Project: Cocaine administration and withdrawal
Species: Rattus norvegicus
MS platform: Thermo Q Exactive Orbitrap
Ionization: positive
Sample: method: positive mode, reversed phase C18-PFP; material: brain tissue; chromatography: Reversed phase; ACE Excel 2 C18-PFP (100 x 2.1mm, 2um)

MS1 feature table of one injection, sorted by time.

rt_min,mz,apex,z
2.48,227.2,3.3e5,-
2.48,704.2,2.1e5,1
2.49,703.6,3.4e5,-
2.50,197.1,6.3e5,-
2.50,198.1,2.1e5,-
2.51,95.6,1.3e5,-
2.52,598.3,1.6e5,-
2.53,170.2,1.8e6,1
2.53,416.1,1.2e6,1
2.53,187.0,7.5e5,1
2.53,360.0,2.4e5,1
2.53,447.0,1.8e5,-
2.53,335.4,1.6e5,-
2.53,433.2,1.3e5,1
2.53,364.7,1.3e5,-
2.53,169.2,8.2e6,-
2.53,186.0,2.5e6,-
2.53,168.2,1.3e6,-
2.53,336.8,9.2e5,1
2.53,359.0,4.1e5,-
2.53,724.1,2.4e5,-
2.53,191.2,2.2e5,-
2.53,536.0,1.9e5,1
2.54,352.8,7.2e5,1
2.54,352.0,4.5e5,-
2.54,573.7,3.0e5,1
2.54,95.9,2.4e5,-
2.54,596.6,1.5e5,1
2.54,375.0,1.3e5,1
2.55,261.2,2.5e5,1
2.55,351.7,1.7e5,-
2.56,185.1,5.6e6,-
2.56,368.8,2.4e6,1
2.56,201.3,2.4e5,-
2.56,390.9,1.9e5,1
2.56,202.0,1.0e6,1
2.56,368.0,6.4e5,-
2.56,385.6,2.5e5,1
2.56,606.0,1.5e5,1
2.59,401.1,1.8e5,-
2.61,415.8,4.6e5,1
2.61,567.0,3.7e5,-
2.61,453.8,1.3e5,1
2.61,401.8,7.4e5,1
2.61,357.0,3.3e5,1
2.61,400.0,1.7e5,-
2.62,235.2,6.6e5,1
2.62,190.1,3.7e5,-
2.62,427.1,1.3e5,-
2.62,569.2,6.2e5,1
2.62,344.2,3.9e5,1
2.63,725.1,1.3e5,1
2.64,628.0,2.4e5,1
2.64,784.7,1.6e5,-
2.66,563.9,1.7e5,-
2.67,302.2,1.2e5,1
2.68,449.8,1.5e5,1
2.69,200.1,3.8e7,1
2.69,202.1,1.2e7,1
2.69,362.0,2.4e6,1
2.69,398.7,9.6e5,1
2.69,400.7,6.0e5,1
2.69,398.1,1.8e5,-
2.70,364.1,8.7e5,1
2.71,699.2,2.4e5,-
2.71,559.4,1.7e5,1
2.72,656.6,3.2e6,-
2.72,525.5,1.5e6,-
2.72,875.0,8.5e5,1
2.73,669.9,3.2e5,1
2.74,502.9,5.5e5,-
2.74,656.1,4.1e5,-
2.75,245.1,2.6e5,1
2.76,550.3,1.7e5,1
2.76,539.1,3.9e5,1
2.77,739.8,7.1e5,-
2.77,592.0,4.3e5,-
2.77,166.1,2.8e5,-
2.77,985.9,1.5e5,1
2.78,563.7,1.3e5,-
2.78,740.1,5.5e5,-
2.80,388.2,4.0e5,1
2.80,652.2,1.6e5,-
2.80,970.3,5.9e5,1
2.80,808.7,3.1e5,-
2.80,970.8,2.2e5,-
2.80,673.1,1.9e5,-
2.81,190.1,2.2e5,-
2.81,149.1,1.4e5,-
2.82,509.8,5.7e5,-
2.82,679.5,2.7e5,1
2.82,852.7,1.7e5,-
2.83,682.4,1.5e5,-
2.83,377.2,4.0e6,1
2.83,752.6,2.8e5,1
2.83,846.3,1.3e5,-
2.83,860.3,1.3e5,-
2.84,717.5,1.7e5,-
2.85,236.1,1.4e5,1
2.86,592.5,1.8e6,-
